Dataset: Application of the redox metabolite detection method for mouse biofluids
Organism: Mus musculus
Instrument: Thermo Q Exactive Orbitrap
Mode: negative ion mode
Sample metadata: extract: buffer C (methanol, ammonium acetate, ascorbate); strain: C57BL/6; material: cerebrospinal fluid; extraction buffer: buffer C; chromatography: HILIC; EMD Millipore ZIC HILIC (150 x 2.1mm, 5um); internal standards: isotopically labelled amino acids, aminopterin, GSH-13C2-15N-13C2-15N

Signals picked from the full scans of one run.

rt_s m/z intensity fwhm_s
5 121.030 3.2e5 9
8 94.981 2.3e6 10
8 91.023 8.8e5 10
9 143.109 6.8e5 18
12 91.022 8.7e5 5
12 121.030 3.1e5 6
20 135.972 1.0e6 38
20 116.929 6.3e5 6
20 227.202 6.1e5 360
20 253.217 4.4e5 339
21 91.022 8.9e5 6
21 115.077 3.5e5 15
26 116.929 5.5e5 6
32 116.929 5.2e5 14
35 143.108 7.3e5 50
50 115.076 3.7e5 32
51 121.030 3.4e5 62
53 91.022 9.1e5 17
67 91.022 8.5e5 26
88 135.971 1.1e6 72
97 94.981 2.5e6 57
106 91.022 9.1e5 39
109 265.148 3.9e5 303
111 298.943 4.1e6 6
113 94.981 2.6e6 17
113 255.233 2.0e6 366
113 283.264 8.2e5 27
113 374.245 5.4e5 11
125 157.123 1.5e6 18
128 171.139 2.6e6 12
131 143.108 1.2e6 53
134 242.176 4.6e5 7
134 129.092 3.6e5 7
140 91.022 9.1e5 15
145 386.084 3.5e5 3
146 115.076 1.4e6 8
146 129.056 2.8e5 11
147 561.148 5.3e5 6
148 135.056 6.1e7 8
148 121.041 5.6e6 8
148 237.052 5.3e6 5
148 165.067 4.6e6 8
148 149.036 3.8e6 8
148 107.061 1.7e6 6
148 475.111 1.7e6 5
148 497.092 8.3e5 5
148 151.051 6.3e5 6
148 259.033 5.6e5 12
148 167.046 5.1e5 6
148 136.053 4.1e5 8
148 105.046 3.7e5 6
148 106.017 3.1e5 8
148 229.023 3.0e5 15
155 135.971 1.2e6 63
155 135.060 3.1e5 6
161 143.108 7.6e5 41
161 121.029 3.3e5 50
172 144.030 8.3e5 9
172 153.067 6.6e5 18
172 183.078 2.8e5 18
173 204.051 3.8e5 18
173 84.009 3.8e5 9
176 115.076 4.0e5 29
179 144.030 9.8e5 12
182 121.030 6.7e5 17
184 94.981 2.8e6 20
187 129.019 4.9e5 9
193 94.981 2.8e6 15
195 129.019 5.4e5 8
201 129.019 6.6e5 6
202 135.057 7.2e5 8
207 89.024 4.2e5 12
210 117.019 3.2e5 12
211 94.981 2.8e6 9
211 135.030 4.9e5 17
213 268.046 1.2e6 18
217 121.041 2.8e5 8
219 143.108 7.0e5 69
220 123.056 1.5e6 8
220 89.024 3.1e5 6
222 135.056 9.7e5 35
222 115.076 3.9e5 33
226 111.009 3.3e5 14
228 94.981 3.0e6 18
228 121.041 1.1e6 11
231 135.971 1.1e6 17
231 111.009 3.9e5 30
232 91.022 8.9e5 8
232 101.024 3.6e5 14
234 153.067 5.4e6 23
234 115.076 3.7e5 6
235 123.056 4.6e6 21
235 255.062 1.4e6 18
235 511.132 6.0e5 14
235 151.051 2.7e5 42
237 121.041 1.3e6 15
237 413.084 6.0e5 21
237 183.078 4.8e5 21
237 133.041 2.7e5 24
238 134.047 4.8e5 8
